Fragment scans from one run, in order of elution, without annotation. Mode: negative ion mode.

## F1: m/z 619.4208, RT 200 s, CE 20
- Vs (above 70% of base peak): 253.153, 512.478, 518.137, 550.385

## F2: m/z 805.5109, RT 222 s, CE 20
- Vs (above 70% of base peak): 263.194
- S (30-70%): 277.223
- M (10-30%): 389.207, 423.115
- W (below 10%): 253.100, 253.227, 263.223, 263.317, 264.206, 278.227, 279.234, 291.245, 415.052, 421.084

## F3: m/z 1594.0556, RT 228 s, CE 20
- Vs (above 70% of base peak): 819.524
- S (30-70%): 277.216, 820.529
- M (10-30%): 773.518
- W (below 10%): 278.221, 513.310, 774.534

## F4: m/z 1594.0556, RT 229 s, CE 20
- Vs (above 70% of base peak): 819.527
- S (30-70%): 277.216, 820.532
- M (10-30%): 773.526
- W (below 10%): 278.221, 513.312, 774.527, 1549.051

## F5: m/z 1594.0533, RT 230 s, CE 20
- Vs (above 70% of base peak): 819.525
- S (30-70%): 277.219, 820.527
- M (10-30%): 773.515
- W (below 10%): 277.203, 513.312, 774.535

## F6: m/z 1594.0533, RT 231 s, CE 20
- Vs (above 70% of base peak): 819.523
- M (10-30%): 277.214, 773.519, 820.534
- W (below 10%): 277.110, 277.233, 513.295, 774.528, 844.542, 847.540

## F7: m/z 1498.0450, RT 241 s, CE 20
- Vs (above 70% of base peak): 721.505
- M (10-30%): 722.506

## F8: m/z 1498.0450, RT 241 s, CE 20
- Vs (above 70% of base peak): 721.503
- S (30-70%): 722.509
- W (below 10%): 723.503

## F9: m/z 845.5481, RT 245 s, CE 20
- Vs (above 70% of base peak): 845.549
- W (below 10%): 154.990, 225.004, 225.017, 226.005, 252.924, 253.088, 255.231, 277.212, 279.950, 281.236, 305.246, 306.257, 417.231, 484.428, 562.282, 738.419, 771.456

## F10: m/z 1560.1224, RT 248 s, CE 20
- Vs (above 70% of base peak): 802.557
- S (30-70%): 742.536, 803.564
- M (10-30%): 743.544, 1560.122
- W (below 10%): 744.537, 1500.103

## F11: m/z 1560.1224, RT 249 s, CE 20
- Vs (above 70% of base peak): 742.538, 802.561
- M (10-30%): 743.535, 803.562, 1560.127
- W (below 10%): 279.229, 1500.103

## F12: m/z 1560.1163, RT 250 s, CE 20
- Vs (above 70% of base peak): 742.542, 802.563
- S (30-70%): 743.535, 803.563
- M (10-30%): 1560.118
- W (below 10%): 121.589, 1500.133

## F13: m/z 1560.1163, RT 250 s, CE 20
- Vs (above 70% of base peak): 742.535, 802.562
- S (30-70%): 803.568
- M (10-30%): 743.545, 1560.120

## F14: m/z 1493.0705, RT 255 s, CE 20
- Vs (above 70% of base peak): 714.505
- S (30-70%): 715.512
- W (below 10%): 279.233, 716.518

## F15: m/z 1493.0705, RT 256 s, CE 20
- Vs (above 70% of base peak): 714.510
- M (10-30%): 715.514

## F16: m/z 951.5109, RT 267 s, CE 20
- Vs (above 70% of base peak): 951.514
- S (30-70%): 555.190
- M (10-30%): 540.165, 556.191
- W (below 10%): 541.169, 542.169, 550.194, 551.200, 553.179, 554.181, 557.192, 626.202, 627.207, 628.204, 629.210, 905.507, 906.506, 907.510

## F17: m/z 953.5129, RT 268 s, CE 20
- Vs (above 70% of base peak): 953.517
- S (30-70%): 555.188, 556.191, 951.513
- M (10-30%): 540.167, 541.169, 557.190, 627.207, 628.206, 906.510
- W (below 10%): 542.166, 554.179, 558.192, 626.198, 629.211, 905.502, 907.510, 908.515

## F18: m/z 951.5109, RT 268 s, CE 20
- Vs (above 70% of base peak): 951.512
- S (30-70%): 555.189
- M (10-30%): 540.164, 556.192
- W (below 10%): 497.186, 541.170, 542.168, 553.175, 554.182, 557.188, 626.203, 627.206, 628.211, 629.216, 905.509, 906.511, 907.510, 908.518

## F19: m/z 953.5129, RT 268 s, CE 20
- Vs (above 70% of base peak): 953.515
- S (30-70%): 555.188, 556.190, 951.514
- M (10-30%): 540.167, 541.170, 554.181, 557.192, 627.207, 906.508
- W (below 10%): 542.166, 558.194, 626.205, 628.209, 629.216, 905.505, 907.511, 908.520

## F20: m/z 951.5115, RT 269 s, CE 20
- Vs (above 70% of base peak): 951.512
- S (30-70%): 555.189
- M (10-30%): 540.167, 554.182, 556.191
- W (below 10%): 497.181, 541.168, 542.167, 553.177, 557.192, 626.204, 627.209, 628.211, 629.214, 905.509, 906.511, 907.515, 908.525

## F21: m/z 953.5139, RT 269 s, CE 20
- Vs (above 70% of base peak): 953.518
- S (30-70%): 555.189, 556.191, 951.515
- M (10-30%): 540.168, 541.170, 554.182, 557.192, 627.209, 628.210, 906.509
- W (below 10%): 542.169, 558.195, 626.204, 629.216, 905.505, 907.513, 908.516

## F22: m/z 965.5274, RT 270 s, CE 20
- Vs (above 70% of base peak): 965.527
- S (30-70%): 555.190
- M (10-30%): 540.160, 554.178, 556.194, 905.510
- W (below 10%): 497.174, 497.199, 541.172, 542.158, 551.197, 553.171, 555.129, 556.167, 557.165, 626.210, 627.206, 628.214

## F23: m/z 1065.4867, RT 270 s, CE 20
- Vs (above 70% of base peak): 158.974, 1065.500
- S (30-70%): 711.144
- M (10-30%): 159.973, 661.097, 710.138, 712.141, 1007.447, 1008.450
- W (below 10%): 100.928, 100.935, 635.126, 677.222, 677.338, 679.117, 680.113, 713.138, 990.429

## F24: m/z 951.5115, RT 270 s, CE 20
- Vs (above 70% of base peak): 951.514
- S (30-70%): 555.190
- M (10-30%): 540.167, 556.192
- W (below 10%): 497.186, 541.171, 542.168, 551.194, 553.177, 554.181, 557.192, 626.202, 627.210, 628.212, 629.215, 905.507, 906.511, 907.515

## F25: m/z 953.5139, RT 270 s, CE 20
- Vs (above 70% of base peak): 953.517
- S (30-70%): 555.188, 556.191, 951.514
- M (10-30%): 540.166, 541.168, 554.181, 557.191, 627.207, 628.211, 906.514
- W (below 10%): 542.167, 558.193, 626.205, 629.212, 905.511, 907.513, 908.521

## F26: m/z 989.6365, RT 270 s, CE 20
- Vs (above 70% of base peak): 279.235, 283.265, 397.135, 943.642
- S (30-70%): 279.222, 361.092, 379.117, 659.364, 944.639
- M (10-30%): 113.026, 305.091, 627.222, 663.387, 664.405, 681.411, 905.506, 943.549, 945.646

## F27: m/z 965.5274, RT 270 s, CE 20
- Vs (above 70% of base peak): 965.530
- M (10-30%): 540.165, 555.190, 556.196
- W (below 10%): 482.161, 497.181, 541.171, 542.170, 553.170, 554.185, 557.196, 595.177, 626.206, 627.217, 628.202, 905.516, 906.507, 907.513

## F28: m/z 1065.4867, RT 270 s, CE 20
- Vs (above 70% of base peak): 158.976
- S (30-70%): 711.140, 1065.489
- M (10-30%): 100.932, 159.978, 710.135, 712.151, 713.133, 1008.439, 1009.448
- W (below 10%): 100.940, 661.116, 662.108, 679.098, 679.134, 989.463, 991.423, 1007.432

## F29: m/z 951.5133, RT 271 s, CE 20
- Vs (above 70% of base peak): 951.513
- S (30-70%): 555.188
- M (10-30%): 540.166, 556.191
- W (below 10%): 497.181, 541.170, 542.169, 551.195, 553.179, 554.181, 557.191, 626.203, 627.207, 628.210, 629.219, 905.507, 906.510, 907.514

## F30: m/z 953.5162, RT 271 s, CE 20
- Vs (above 70% of base peak): 953.515
- S (30-70%): 555.188, 556.190, 951.513
- M (10-30%): 540.166, 541.168, 554.182, 557.189, 627.208, 628.208, 906.508
- W (below 10%): 542.169, 558.191, 626.202, 629.210, 905.508, 907.510, 908.517

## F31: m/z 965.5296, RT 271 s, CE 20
- Vs (above 70% of base peak): 965.527
- M (10-30%): 555.188, 556.188
- W (below 10%): 497.187, 499.174, 540.166, 541.168, 553.183, 554.183, 555.140, 557.203, 569.210, 570.168, 626.206, 627.201, 905.523, 906.510, 907.503

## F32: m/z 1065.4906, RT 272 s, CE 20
- Vs (above 70% of base peak): 158.975
- S (30-70%): 711.144, 1065.489
- M (10-30%): 100.933, 159.974, 663.093, 695.102, 712.145, 1007.437, 1008.460
- W (below 10%): 661.102, 662.114, 679.111, 679.140, 680.093, 710.133, 990.477, 1009.436

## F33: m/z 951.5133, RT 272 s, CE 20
- Vs (above 70% of base peak): 951.513
- S (30-70%): 555.188
- M (10-30%): 540.165, 556.191
- W (below 10%): 497.182, 541.169, 542.167, 553.178, 554.182, 557.190, 626.202, 627.208, 628.210, 629.216, 905.508, 906.511, 907.512

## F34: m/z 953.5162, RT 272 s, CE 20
- Vs (above 70% of base peak): 953.515
- S (30-70%): 555.188, 556.189, 951.512
- M (10-30%): 540.165, 541.169, 554.180, 557.190, 627.203, 906.510
- W (below 10%): 542.164, 558.191, 626.204, 628.208, 629.213, 905.505, 907.508, 908.519

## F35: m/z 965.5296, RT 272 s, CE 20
- Vs (above 70% of base peak): 965.527
- M (10-30%): 555.187, 556.190, 905.492
- W (below 10%): 497.185, 540.157, 541.176, 554.169, 555.521, 557.189, 569.200, 611.216, 626.199, 627.215, 629.216, 906.502, 906.551, 907.521

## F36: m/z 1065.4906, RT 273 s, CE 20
- Vs (above 70% of base peak): 158.976
- S (30-70%): 1065.496
- M (10-30%): 553.197, 711.131, 712.139, 1007.455
- W (below 10%): 100.929, 159.977, 567.196, 661.100, 679.098, 710.126, 712.409, 989.435, 991.459, 1008.477, 1009.462

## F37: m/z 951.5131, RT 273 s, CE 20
- Vs (above 70% of base peak): 951.514
- S (30-70%): 555.188
- M (10-30%): 540.165, 556.191
- W (below 10%): 541.168, 542.167, 551.196, 553.180, 554.181, 557.190, 626.203, 627.206, 628.212, 629.213, 905.502, 906.509, 907.515, 908.526

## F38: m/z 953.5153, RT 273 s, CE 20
- Vs (above 70% of base peak): 953.519
- S (30-70%): 555.191, 951.516
- M (10-30%): 540.168, 541.171, 554.183, 556.192, 557.191, 627.208, 906.511
- W (below 10%): 542.167, 558.197, 626.201, 628.211, 629.213, 905.513, 907.517, 908.519

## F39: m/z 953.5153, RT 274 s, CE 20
- Vs (above 70% of base peak): 953.515
- S (30-70%): 951.511
- M (10-30%): 555.187, 556.191, 557.185, 628.203
- W (below 10%): 540.168, 541.168, 542.162, 554.185, 558.190, 626.206, 627.197, 629.210, 905.510, 906.515, 907.502, 908.504

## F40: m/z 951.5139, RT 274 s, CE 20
- Vs (above 70% of base peak): 951.514
- M (10-30%): 555.189, 556.192
- W (below 10%): 497.181, 540.166, 541.165, 542.170, 553.179, 554.182, 555.300, 557.193, 626.206, 627.208, 628.208, 629.226, 905.508, 906.515, 907.513

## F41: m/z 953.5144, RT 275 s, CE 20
- Vs (above 70% of base peak): 953.518
- S (30-70%): 556.193, 951.510
- M (10-30%): 540.165, 555.193, 557.186, 627.204, 906.499
- W (below 10%): 541.169, 542.174, 551.195, 554.183, 626.195, 628.198, 629.216, 630.219, 905.512, 907.497

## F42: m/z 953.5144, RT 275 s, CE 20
- Vs (above 70% of base peak): 953.513
- S (30-70%): 951.509
- M (10-30%): 540.167, 555.192, 556.190, 557.200
- W (below 10%): 541.184, 543.188, 558.188, 613.153, 626.209, 627.172, 627.210, 628.202, 906.518, 907.529, 908.525, 951.658

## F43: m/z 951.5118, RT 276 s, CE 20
- Vs (above 70% of base peak): 951.515
- M (10-30%): 540.163, 555.189
- W (below 10%): 110.133, 541.171, 542.161, 551.190, 553.162, 554.181, 556.189, 557.187, 626.197, 626.236, 627.191, 628.212, 905.490, 906.524, 907.513

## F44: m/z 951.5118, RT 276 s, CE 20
- Vs (above 70% of base peak): 951.516
- S (30-70%): 555.195
- M (10-30%): 540.166, 554.189, 905.485, 906.508
- W (below 10%): 496.174, 541.174, 556.181, 556.220, 557.202, 596.199, 626.191, 626.238, 627.225, 628.221, 697.149, 907.499

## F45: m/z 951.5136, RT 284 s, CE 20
- Vs (above 70% of base peak): 951.514
- M (10-30%): 540.168, 554.183, 555.189, 556.195, 905.503
- W (below 10%): 541.169, 542.156, 550.150, 553.205, 557.196, 569.198, 626.208, 627.207, 628.209, 906.506, 906.732, 907.517

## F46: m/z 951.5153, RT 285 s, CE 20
- Vs (above 70% of base peak): 951.517
- S (30-70%): 555.190
- M (10-30%): 540.166, 556.194
- W (below 10%): 541.172, 542.171, 554.183, 557.188, 626.201, 627.210, 628.220, 905.503, 906.502, 907.513

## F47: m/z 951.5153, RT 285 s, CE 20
- Vs (above 70% of base peak): 951.515
- S (30-70%): 555.191
- M (10-30%): 540.167, 556.192
- W (below 10%): 541.165, 542.160, 551.200, 554.176, 557.189, 626.204, 627.212, 628.218, 629.212, 905.518, 906.510, 907.519

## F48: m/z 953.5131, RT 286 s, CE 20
- Vs (above 70% of base peak): 953.516
- S (30-70%): 555.186, 556.189, 951.512
- M (10-30%): 540.168, 541.176, 557.191, 627.211, 906.513
- W (below 10%): 542.163, 554.182, 558.197, 626.207, 628.205, 630.210, 905.519, 907.514, 908.507

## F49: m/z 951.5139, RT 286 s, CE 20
- Vs (above 70% of base peak): 951.515
- S (30-70%): 555.188
- M (10-30%): 540.167, 556.193
- W (below 10%): 541.168, 542.164, 553.175, 554.184, 557.191, 626.206, 627.209, 628.207, 905.515, 906.511, 907.514

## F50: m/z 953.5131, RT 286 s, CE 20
- Vs (above 70% of base peak): 953.516
- S (30-70%): 555.191, 556.184, 951.515
- M (10-30%): 540.171, 541.172, 557.190, 627.206
- W (below 10%): 542.163, 554.183, 558.191, 626.200, 628.203, 629.209, 905.499, 906.526, 907.518, 908.519

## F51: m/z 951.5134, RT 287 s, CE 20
- Vs (above 70% of base peak): 951.514
- M (10-30%): 540.168, 555.188, 556.194
- W (below 10%): 541.161, 542.169, 553.166, 554.184, 555.311, 557.192, 569.214, 626.200, 627.209, 628.208, 905.509, 906.510, 907.514

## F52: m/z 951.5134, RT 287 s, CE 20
- Vs (above 70% of base peak): 951.511
- S (30-70%): 555.188
- M (10-30%): 540.166, 556.187
- W (below 10%): 541.168, 542.160, 553.185, 554.182, 557.184, 626.205, 627.206, 628.219, 629.213, 905.501, 906.506, 907.518, 908.527

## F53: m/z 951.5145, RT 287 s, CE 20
- Vs (above 70% of base peak): 951.513
- S (30-70%): 555.188
- M (10-30%): 540.167, 556.190
- W (below 10%): 541.168, 542.164, 554.180, 557.196, 569.190, 626.200, 627.211, 628.201, 905.506, 906.510, 907.511

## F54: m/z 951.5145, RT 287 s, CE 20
- Vs (above 70% of base peak): 951.513
- M (10-30%): 540.169, 555.189, 556.185
- W (below 10%): 541.167, 542.168, 551.205, 553.179, 554.185, 557.191, 569.206, 626.208, 627.208, 628.210, 905.514, 906.525, 907.511, 908.507

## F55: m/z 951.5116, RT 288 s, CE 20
- Vs (above 70% of base peak): 951.512
- M (10-30%): 540.162, 555.192, 556.192
- W (below 10%): 541.168, 542.163, 551.199, 554.174, 557.185, 557.349, 569.207, 626.207, 627.210, 628.218, 844.548, 905.496, 906.540, 907.515

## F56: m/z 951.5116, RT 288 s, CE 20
- Vs (above 70% of base peak): 951.517
- M (10-30%): 555.189
- W (below 10%): 540.166, 541.167, 554.178, 556.188, 557.183, 558.220, 569.210, 570.124, 626.212, 627.213, 628.205, 629.228, 905.498, 906.499, 907.536, 908.518

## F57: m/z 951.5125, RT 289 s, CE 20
- Vs (above 70% of base peak): 951.512
- M (10-30%): 555.189, 556.191
- W (below 10%): 540.172, 541.164, 541.186, 542.182, 550.187, 554.187, 557.190, 626.180, 626.214, 627.200, 905.475, 905.534, 906.505, 908.510, 909.774

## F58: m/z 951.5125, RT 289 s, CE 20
- Vs (above 70% of base peak): 951.506
- S (30-70%): 555.190
- W (below 10%): 497.161, 540.172, 541.171, 542.178, 553.177, 554.179, 556.180, 556.221, 613.194, 626.158, 626.236, 627.195, 656.445, 878.496, 905.502, 907.516

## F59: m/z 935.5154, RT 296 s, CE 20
- Vs (above 70% of base peak): 935.520
- M (10-30%): 541.210, 542.209
- W (below 10%): 201.159, 486.147, 501.222, 526.181, 527.174, 536.195, 540.206, 543.201, 580.214, 612.231, 615.210, 889.522, 890.516, 890.572, 891.531

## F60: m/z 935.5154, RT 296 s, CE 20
- Vs (above 70% of base peak): 935.519
- M (10-30%): 526.180, 541.206, 612.223
- W (below 10%): 380.126, 527.180, 536.213, 540.191, 542.215, 543.209, 581.208, 582.226, 613.234, 614.225, 889.496, 890.513, 891.504, 891.554

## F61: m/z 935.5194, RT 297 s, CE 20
- Vs (above 70% of base peak): 935.516
- M (10-30%): 541.214
- W (below 10%): 509.183, 526.190, 527.188, 536.215, 537.206, 540.197, 542.208, 543.190, 543.229, 568.266, 612.201, 613.244, 888.505, 889.513, 890.517, 891.517

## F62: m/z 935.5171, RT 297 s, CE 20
- Vs (above 70% of base peak): 935.516
- S (30-70%): 541.212
- M (10-30%): 526.192, 542.209
- W (below 10%): 467.167, 512.160, 527.189, 528.193, 543.205, 544.196, 612.240, 613.246, 614.210, 615.235, 889.523, 890.511, 891.516, 933.301

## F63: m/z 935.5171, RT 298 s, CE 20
- Vs (above 70% of base peak): 935.521
- M (10-30%): 541.205, 542.208
- W (below 10%): 320.899, 526.187, 527.190, 537.203, 540.170, 540.194, 543.205, 612.231, 613.235, 614.240, 690.196, 889.503, 890.515, 891.497, 891.549

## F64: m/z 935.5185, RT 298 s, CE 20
- Vs (above 70% of base peak): 935.518
- M (10-30%): 541.207
- W (below 10%): 509.175, 511.171, 526.183, 527.188, 537.210, 540.199, 542.216, 543.209, 582.232, 612.237, 613.227, 614.226, 887.037, 889.518, 890.515, 891.542

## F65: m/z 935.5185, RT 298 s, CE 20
- Vs (above 70% of base peak): 935.519
- M (10-30%): 541.210
- W (below 10%): 483.212, 526.193, 527.191, 528.176, 539.187, 540.200, 540.245, 542.211, 543.205, 612.222, 613.236, 615.249, 889.492, 889.526, 890.521, 891.498

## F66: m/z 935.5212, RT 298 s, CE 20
- Vs (above 70% of base peak): 935.524
- M (10-30%): 541.214, 542.214
- W (below 10%): 508.026, 510.190, 526.187, 527.158, 527.191, 528.169, 540.199, 543.197, 612.232, 613.224, 614.233, 889.500, 889.535, 890.555, 891.511

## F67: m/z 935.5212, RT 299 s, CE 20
- Vs (above 70% of base peak): 935.518
- M (10-30%): 541.209
- W (below 10%): 483.185, 495.197, 526.184, 527.191, 540.217, 542.205, 543.215, 582.209, 612.229, 613.224, 614.239, 889.492, 889.538, 890.524, 891.505, 892.532

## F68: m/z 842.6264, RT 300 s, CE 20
- Vs (above 70% of base peak): 339.326, 796.625
- S (30-70%): 339.343, 340.328, 475.321, 755.584, 797.647, 798.636
- M (10-30%): 152.983, 152.996, 279.240, 415.214, 476.321, 493.326, 616.579, 617.561, 756.585, 798.374

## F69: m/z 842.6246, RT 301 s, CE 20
- Vs (above 70% of base peak): 339.329, 340.326, 475.330, 755.556, 756.569, 796.617, 797.628
- S (30-70%): 279.230, 755.847, 757.573
- M (10-30%): 280.233, 309.327, 398.378, 415.216, 416.253, 493.324, 616.578, 798.608

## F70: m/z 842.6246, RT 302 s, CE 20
- Vs (above 70% of base peak): 339.330, 755.556
- S (30-70%): 340.336, 475.325, 796.630
- M (10-30%): 152.989, 279.230, 280.231, 297.261, 297.292, 476.314, 493.330, 616.587, 756.569, 757.553, 758.593, 797.622, 798.631

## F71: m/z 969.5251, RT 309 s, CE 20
- Vs (above 70% of base peak): 585.200
- S (30-70%): 497.178, 557.201, 586.207, 864.500, 952.517, 953.525
- M (10-30%): 513.162, 555.198, 556.212, 865.502, 866.535, 905.507, 906.512, 907.517, 951.490, 954.511, 969.531

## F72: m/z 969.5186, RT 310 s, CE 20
- Vs (above 70% of base peak): 585.203, 952.515, 953.511
- S (30-70%): 555.192, 556.186, 586.211, 864.505, 865.511, 906.519
- M (10-30%): 497.167, 556.224, 557.195, 572.337, 587.196, 866.522, 867.523, 923.521, 954.542

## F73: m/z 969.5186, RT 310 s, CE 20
- Vs (above 70% of base peak): 585.204
- S (30-70%): 556.207, 864.508, 865.505, 952.515, 953.524, 969.520
- M (10-30%): 497.186, 557.204, 586.214, 587.201, 629.213, 892.510, 905.500, 906.510, 907.532, 951.516, 954.530

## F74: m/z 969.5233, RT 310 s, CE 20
- Vs (above 70% of base peak): 952.522, 953.530
- S (30-70%): 513.177, 555.188, 556.208, 557.195, 585.199, 586.205, 864.506, 905.494
- M (10-30%): 497.194, 587.194, 865.516, 906.501, 907.517, 925.520, 954.529, 969.528

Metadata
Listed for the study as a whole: Arabidopsis thaliana, Oryza sativa, Solanum melongena, blank sample
Instrument: Waters XEVO-G2QTOF
Data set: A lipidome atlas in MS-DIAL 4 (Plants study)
